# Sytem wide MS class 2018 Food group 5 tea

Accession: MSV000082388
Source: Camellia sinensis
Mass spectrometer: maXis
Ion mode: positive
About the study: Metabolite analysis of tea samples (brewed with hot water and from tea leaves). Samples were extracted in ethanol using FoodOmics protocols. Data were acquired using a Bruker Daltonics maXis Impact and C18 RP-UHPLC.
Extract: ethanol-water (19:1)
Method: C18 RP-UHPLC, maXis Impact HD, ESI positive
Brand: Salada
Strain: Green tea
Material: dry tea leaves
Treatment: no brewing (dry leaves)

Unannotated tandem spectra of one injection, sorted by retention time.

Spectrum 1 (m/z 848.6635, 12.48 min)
m/z	848.664
Relative intensity	100.0

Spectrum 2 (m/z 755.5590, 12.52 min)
m/z	158.961	184.076	345.162	347.185	348.182	349.200	350.197	351.213	476.936	617.507	753.542	753.616	755.558
Relative intensity	12.5	13.1	15.2	51.8	16.6	96.9	12.1	31.5	11.3	13.5	34.7	14.1	100.0

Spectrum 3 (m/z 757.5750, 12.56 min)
m/z	184.075	347.184	349.199	350.204	351.210	353.237	754.548	754.606	755.561	757.575
Relative intensity	8.0	29.9	39.3	7.1	9.4	7.9	8.1	4.9	82.1	100.0

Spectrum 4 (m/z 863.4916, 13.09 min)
m/z	198.973	226.953	583.251	584.257	607.253	608.253	609.280	639.498	641.521	642.521	861.479	863.494
Relative intensity	4.4	6.0	11.6	3.7	5.6	3.4	3.5	4.3	9.1	4.3	61.9	100.0

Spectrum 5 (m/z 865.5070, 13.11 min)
m/z	270.986	329.031	381.296	583.252	584.257	605.236	606.241	607.257	609.267	610.268	641.510	642.508	861.479	862.479	862.664	863.493	865.508
Relative intensity	3.1	2.8	4.1	10.6	3.1	3.6	3.0	5.7	6.4	3.3	13.4	6.9	15.5	22.7	3.2	90.0	100.0

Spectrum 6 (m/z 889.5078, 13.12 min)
m/z	605.232	607.260	608.271	609.281	611.297	887.494	889.508
Relative intensity	7.5	6.6	5.3	4.3	7.2	25.9	100.0

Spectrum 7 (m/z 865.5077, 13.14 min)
m/z	226.950	270.986	583.254	584.253	605.238	606.243	607.248	608.256	609.268	639.492	641.512	642.517	861.479	862.481	863.492	865.508
Relative intensity	3.0	4.0	14.9	5.7	8.4	5.7	7.1	4.0	6.5	4.9	9.0	4.3	36.7	63.1	96.4	100.0

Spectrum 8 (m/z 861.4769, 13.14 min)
m/z	226.953	283.019	284.020	329.029	575.507	576.507	583.254	584.258	605.236	606.236	607.253	609.263	791.488	792.483	795.529	857.531	858.523	861.475
Relative intensity	4.3	18.4	3.1	2.3	3.0	2.4	13.3	5.0	9.4	2.3	7.8	2.9	2.9	3.2	2.7	2.7	2.8	100.0

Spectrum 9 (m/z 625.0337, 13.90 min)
m/z	477.990	540.006	558.017	622.029	623.032
Relative intensity	4.4	10.7	4.0	100.0	17.6
